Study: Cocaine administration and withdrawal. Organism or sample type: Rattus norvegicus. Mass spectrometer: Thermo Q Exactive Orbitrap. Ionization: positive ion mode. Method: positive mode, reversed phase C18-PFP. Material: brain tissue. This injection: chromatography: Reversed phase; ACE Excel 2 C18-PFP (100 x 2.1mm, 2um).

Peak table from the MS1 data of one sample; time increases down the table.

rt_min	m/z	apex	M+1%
2.81	178.1	8.6e4	-
2.81	643.1	5.6e4	47
2.81	619.6	5.1e4	-
2.81	602.4	5.1e4	-
2.81	765.5	4.9e4	-
2.81	912.6	4.6e4	-
2.81	898.0	4.6e4	-
2.81	872.9	4.4e4	-
2.81	634.6	4.3e4	-
2.81	630.1	4.2e4	54
2.81	177.2	4.0e4	-
2.81	678.7	3.8e4	-
2.81	635.6	3.8e4	-
2.81	473.1	3.7e4	-
2.81	745.4	3.5e4	-
2.81	620.6	3.3e4	-
2.81	131.2	3.2e4	-
2.82	536.2	8.3e4	-
2.82	451.1	6.7e4	-
2.82	742.6	6.6e4	-
2.82	790.5	4.6e4	-
2.82	664.9	4.6e4	-
2.82	731.0	3.8e4	-
2.82	568.8	3.4e4	-
2.82	805.2	3.1e4	-
2.82	780.3	3.0e4	-
2.82	492.2	8.6e4	-
2.82	371.1	5.8e4	-
2.82	869.5	5.5e4	-
2.82	882.0	4.8e4	-
2.82	680.5	4.7e4	-
2.82	803.3	4.3e4	-
2.82	762.1	4.3e4	-
2.83	655.7	8.5e4	-
2.83	340.3	5.9e4	-
2.83	882.8	4.4e4	48
2.83	213.0	4.3e4	-
2.83	869.0	4.2e4	-
2.83	979.4	4.2e4	33
2.83	766.3	3.9e4	-
